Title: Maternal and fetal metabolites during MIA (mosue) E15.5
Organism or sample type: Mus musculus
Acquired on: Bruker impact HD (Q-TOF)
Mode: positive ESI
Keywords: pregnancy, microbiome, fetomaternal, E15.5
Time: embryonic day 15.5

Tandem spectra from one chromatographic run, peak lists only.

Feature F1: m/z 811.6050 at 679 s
dominant [> 50 %]: [184.0723]
intermediate [10–50 %]: [185.0746 / 807.5701 / 808.5774]
minor [≤ 10 %]: [186.0754 / 809.5880 / 811.6025]

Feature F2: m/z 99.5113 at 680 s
dominant [> 50 %]: [88.0043 / 97.0090]
intermediate [10–50 %]: [78.9982 / 89.0011 / 98.0068]

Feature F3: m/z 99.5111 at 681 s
dominant [> 50 %]: [97.0088]
intermediate [10–50 %]: [87.0076 / 96.9912 / 97.1120 / 97.9986]

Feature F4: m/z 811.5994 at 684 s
dominant [> 50 %]: [184.0722]
intermediate [10–50 %]: [808.5799]
minor [≤ 10 %]: [185.0744 / 807.5676 / 809.5845 / 811.6064]

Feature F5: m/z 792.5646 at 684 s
dominant [> 50 %]: [184.0723]
intermediate [10–50 %]: [651.5329 / 792.5529]
minor [≤ 10 %]: [83.0832 / 121.1012 / 146.9819 / 164.0074 / 185.0772 / 603.5325 / 617.5510 / 649.5045 / 652.5305 / 788.5406 / 789.5544 / 789.5965 / 790.5566]

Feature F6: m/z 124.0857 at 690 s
dominant [> 50 %]: [124.0855]
minor [≤ 10 %]: [78.0367 / 80.0476 / 83.0593 / 102.9591 / 112.9505 / 116.9709]

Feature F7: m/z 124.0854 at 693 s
dominant [> 50 %]: [124.0856]
minor [≤ 10 %]: [115.9628]

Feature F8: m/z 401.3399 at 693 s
dominant [> 50 %]: [401.3409]
intermediate [10–50 %]: [382.2361]
minor [≤ 10 %]: [109.0988 / 123.1157 / 143.0655 / 145.0991 / 153.1274 / 158.1012 / 170.9933 / 182.9793 / 196.1062 / 198.1320 / 233.2345 / 275.2584 / 331.2073 / 339.2145 / 349.1875 / 399.7741]

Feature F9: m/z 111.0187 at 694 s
dominant [> 50 %]: [88.0035 / 97.0070 / 100.0136]
intermediate [10–50 %]: [83.9953 / 93.0007 / 93.1150 / 101.0092 / 106.0103 / 109.0156]
minor [≤ 10 %]: [78.9992 / 88.9996 / 98.9597 / 111.0203]

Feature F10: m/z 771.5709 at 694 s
dominant [> 50 %]: [184.0720]
minor [≤ 10 %]: [185.0754 / 385.2741 / 626.5237 / 627.5284 / 629.5596 / 768.5527 / 771.5754]

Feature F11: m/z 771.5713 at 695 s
dominant [> 50 %]: [184.0719]
minor [≤ 10 %]: [124.9977 / 185.0768 / 385.2754 / 626.5165 / 627.5286 / 629.5555 / 768.5402 / 771.5749]

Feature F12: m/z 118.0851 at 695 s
dominant [> 50 %]: [118.0854]
intermediate [10–50 %]: [92.9472]
